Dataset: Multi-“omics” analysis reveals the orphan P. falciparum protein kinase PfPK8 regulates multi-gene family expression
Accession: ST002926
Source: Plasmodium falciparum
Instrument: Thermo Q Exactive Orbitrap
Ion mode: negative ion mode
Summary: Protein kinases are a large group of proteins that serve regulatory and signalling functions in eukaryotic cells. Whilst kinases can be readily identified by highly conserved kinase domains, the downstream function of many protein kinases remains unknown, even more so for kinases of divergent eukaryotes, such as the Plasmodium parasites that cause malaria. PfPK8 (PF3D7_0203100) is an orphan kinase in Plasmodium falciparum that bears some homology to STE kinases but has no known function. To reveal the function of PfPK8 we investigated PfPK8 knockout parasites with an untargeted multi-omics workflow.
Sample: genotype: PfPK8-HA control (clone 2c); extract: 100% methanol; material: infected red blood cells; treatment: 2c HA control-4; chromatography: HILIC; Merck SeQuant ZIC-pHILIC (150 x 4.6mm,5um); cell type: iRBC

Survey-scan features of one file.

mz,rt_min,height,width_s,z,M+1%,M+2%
171.066,4.77,1.3e5,5,-,-,-
467.324,4.77,1.3e5,8,-,-,-
254.103,4.77,1.3e5,5,-,-,-
241.108,4.77,1.2e5,7,-,-,-
203.093,4.77,1.2e5,5,-,-,-
193.100,4.77,1.2e5,5,-,-,-
213.077,4.77,1.1e5,8,-,-,-
169.051,4.77,9.8e4,5,-,-,-
169.087,4.77,9.6e4,6,-,-,-
155.071,4.77,9.6e4,7,-,-,-
141.092,4.77,9.3e4,6,-,-,-
141.056,4.77,8.6e4,5,-,-,-
200.129,4.77,8.5e4,5,-,-,-
120.046,4.77,7.8e4,6,-,-,-
315.181,4.77,7.8e4,6,-,-,-
514.673,4.77,7.3e4,5,-,-,-
431.251,4.79,4.5e5,6,1,17,-
597.386,4.79,4.3e5,5,1,37,-
201.077,4.79,4.3e5,5,-,-,-
242.139,4.79,4.2e5,5,-,-,-
483.318,4.79,3.9e5,5,-,-,-
413.241,4.79,3.9e5,5,-,-,-
128.084,4.79,3.6e5,5,-,-,-
445.700,4.79,3.4e5,6,2,68,-
688.333,4.79,3.3e5,5,-,-,-
381.178,4.79,3.2e5,5,2,52,-
536.236,4.79,2.9e5,5,-,-,-
241.145,4.79,2.9e5,5,-,-,-
254.698,4.79,2.9e5,5,-,-,-
121.076,4.79,2.8e5,5,-,-,-
157.051,4.79,2.8e5,5,-,-,-
394.209,4.79,2.8e5,5,-,-,-
408.226,4.79,2.7e5,5,-,-,-
272.161,4.79,2.7e5,5,-,-,-
356.219,4.79,2.6e5,5,-,-,-
114.069,4.79,2.6e5,4,-,-,-
599.305,4.79,2.6e5,5,-,-,-
525.236,4.79,2.6e5,5,1,27,-
238.072,4.79,2.5e5,5,-,-,-
285.171,4.79,2.2e5,5,-,-,-
271.155,4.79,2.0e5,5,-,-,-
357.203,4.79,1.9e5,6,-,-,-
306.077,4.79,1.9e5,5,-,-,-
575.292,4.79,1.8e5,5,-,-,-
257.139,4.79,1.8e5,6,-,-,-
241.648,4.79,1.8e5,5,-,-,-
761.358,4.79,1.7e5,4,-,-,-
264.117,4.79,1.6e5,5,-,-,-
892.406,4.79,1.6e5,7,1,62,-
159.103,4.79,1.6e5,5,-,-,-
113.024,4.79,1.6e5,5,-,-,-
763.364,4.79,1.5e5,5,-,-,-
217.108,4.79,1.5e5,5,-,-,-
286.177,4.79,1.4e5,5,-,-,-
343.662,4.79,1.3e5,5,-,-,-
107.061,4.79,1.3e5,5,-,-,-
127.076,4.79,1.2e5,7,-,-,-
330.203,4.79,1.2e5,5,-,-,-
358.149,4.79,1.2e5,5,-,-,-
175.097,4.79,1.1e5,5,-,-,-
243.124,4.79,1.0e5,7,-,-,-
426.236,4.79,1.0e5,4,-,-,-
189.077,4.79,9.9e4,6,-,-,-
470.286,4.79,9.9e4,5,-,-,-
313.808,4.79,9.6e4,5,-,-,-
155.035,4.79,9.5e4,7,-,-,-
391.151,4.79,9.3e4,5,-,-,-
725.326,4.79,9.2e4,4,2,67,-
497.334,4.79,9.1e4,8,-,-,-
199.061,4.79,8.8e4,9,-,-,-
227.092,4.79,8.7e4,5,-,-,-
215.140,4.79,8.3e4,7,-,-,-
225.150,4.79,5.4e4,8,-,-,-
241.119,4.79,4.8e4,5,-,-,-
143.071,4.80,4.0e5,7,-,-,-
187.061,4.80,3.5e5,5,-,-,-
241.156,4.80,3.5e5,9,-,-,-
229.156,4.80,3.4e5,6,-,-,-
145.051,4.80,2.6e5,14,-,-,-
424.221,4.80,2.5e5,5,-,-,-
1096.474,4.80,2.2e5,5,1,58,-
407.280,4.80,2.0e5,5,-,-,-
228.124,4.80,1.9e5,5,-,-,-
665.327,4.80,1.9e5,5,-,-,-
585.289,4.80,1.8e5,5,-,-,-
152.072,4.80,1.7e5,8,-,-,-
716.304,4.80,1.5e5,5,-,-,-
173.118,4.80,1.5e5,6,-,-,-
423.225,4.80,1.5e5,5,-,-,-
227.140,4.80,1.4e5,16,-,-,-
470.226,4.80,1.4e5,5,-,-,-
577.771,4.80,1.3e5,5,-,-,-
170.082,4.80,1.3e5,13,-,-,-
504.217,4.80,1.1e5,5,-,-,-
369.189,4.80,9.8e4,11,-,-,-
259.118,4.80,9.8e4,7,-,-,-
356.160,4.80,8.5e4,5,-,-,-
273.134,4.80,8.4e4,4,-,-,-
221.093,4.80,8.3e4,5,-,-,-
469.305,4.80,8.1e4,5,-,-,-
255.135,4.80,5.3e4,5,-,-,-
488.274,4.80,5.0e4,5,-,-,-
369.251,4.82,3.9e5,8,-,-,-
440.252,4.82,2.9e5,7,-,-,-
438.235,4.82,2.8e5,7,1,30,-
201.124,4.82,2.5e5,20,-,-,-
715.469,4.82,2.1e5,7,-,-,-
87.045,4.82,1.7e5,24,-,-,-
143.035,4.82,1.4e5,16,-,-,-
623.268,4.82,1.3e5,5,-,-,-
230.139,4.82,1.3e5,7,-,-,-
357.648,4.82,1.3e5,6,-,-,-
131.071,4.82,8.6e4,4,-,-,-
113.061,4.82,7.5e4,7,-,-,-
564.316,4.82,6.8e4,4,-,-,-
469.278,4.83,1.1e5,10,-,-,-
186.114,4.85,7.3e4,7,-,-,-
105.038,4.85,6.9e4,16,-,-,-
241.039,4.85,6.0e4,4,-,-,-
190.054,4.86,1.8e5,22,-,-,-
841.542,4.86,7.9e4,6,-,-,-
701.510,4.86,7.7e4,28,-,-,-
224.165,4.86,7.2e4,7,-,-,-
830.588,4.86,7.1e4,11,-,-,-
112.978,4.88,2.1e5,9,-,-,-
255.205,4.88,2.1e5,6,-,-,-
790.544,4.88,1.9e5,146,-,-,-
85.029,4.88,1.1e5,36,-,-,-
872.598,4.88,7.0e4,9,-,-,-
90.953,4.88,6.4e4,20,-,-,-
147.030,4.88,5.9e4,27,-,-,-
824.590,4.88,5.9e4,10,-,-,-
838.555,4.88,5.8e4,6,-,-,-
354.052,4.88,5.8e4,11,-,-,-
172.098,4.88,5.2e4,12,-,-,-
226.164,4.89,1.8e5,25,-,-,-
802.562,4.89,1.1e5,44,-,-,-
722.514,4.89,8.1e4,11,-,-,-
530.233,4.89,6.1e4,8,-,-,-
255.277,4.89,4.9e4,5,-,-,-
164.035,4.91,3.8e5,65,-,-,-
96.970,4.91,1.8e5,141,-,-,-
761.530,4.91,1.1e5,16,-,-,-
158.082,4.91,8.1e4,21,-,-,-
671.465,4.91,5.7e4,6,-,-,-
173.046,4.92,1.2e5,29,-,-,-
187.007,4.92,6.0e4,7,-,-,-
279.124,4.92,5.8e4,13,-,-,-
377.135,4.92,5.3e4,13,-,-,-
684.462,4.92,4.7e4,9,-,-,-
412.220,4.94,2.4e5,18,1,16,-
110.008,4.94,5.3e4,5,-,-,-
359.125,4.94,4.8e4,8,-,-,-
165.019,4.95,1.7e5,66,-,-,-
647.618,4.95,6.0e4,13,-,-,-
231.135,4.95,5.6e4,18,-,-,-
405.228,4.95,5.4e4,11,-,-,-
746.506,4.95,5.2e4,16,-,-,-
94.291,4.95,4.9e4,8,-,-,-
885.551,4.97,6.7e4,22,-,-,-
131.035,4.99,8.4e4,40,-,-,-
205.606,4.99,7.2e4,14,-,-,-
375.189,4.99,6.5e4,10,-,-,-
522.268,4.99,5.6e4,7,-,-,-
666.539,5.00,5.7e4,7,-,-,-
112.999,5.00,4.8e4,4,-,-,-
896.602,5.02,7.3e4,24,-,-,-
119.050,5.02,6.0e4,42,-,-,-
288.156,5.02,4.9e4,8,-,-,-
727.519,5.03,4.8e4,10,-,-,-
308.125,5.05,3.1e5,21,-,-,-
169.098,5.05,2.3e5,65,-,-,-
635.490,5.05,5.2e4,12,-,-,-
372.189,5.05,5.2e4,21,-,-,-
758.571,5.06,7.5e4,31,-,-,-
453.211,5.06,5.1e4,15,-,-,-
697.482,5.06,4.6e4,14,-,-,-
700.493,5.08,8.1e4,9,-,-,-
103.040,5.08,5.2e4,10,-,-,-
874.675,5.08,4.8e4,18,-,-,-
243.135,5.09,1.3e5,28,-,-,-
357.089,5.09,7.1e4,8,-,-,-
285.222,5.09,4.5e4,9,-,-,-
144.067,5.11,1.8e5,98,-,-,-
91.022,5.11,9.7e4,4,-,-,-
418.202,5.11,6.4e4,12,-,-,-
120.045,5.13,5.3e4,22,-,-,-
149.082,5.13,4.8e4,29,-,-,-
267.146,5.14,2.0e5,17,1,19,-
99.009,5.14,8.3e4,38,-,-,-
985.748,5.14,8.1e4,132,-,-,-
208.096,5.14,5.3e4,13,-,-,-
417.199,5.17,2.3e5,28,-,-,-
373.172,5.17,7.3e4,25,-,-,-
112.974,5.19,6.3e4,4,-,-,-
193.123,5.21,4.5e4,6,-,-,-
112.976,5.24,1.7e5,14,-,-,-
181.072,5.24,4.9e4,23,-,-,-
1014.783,5.24,4.8e4,20,-,-,-
986.753,5.25,4.9e4,19,-,-,-
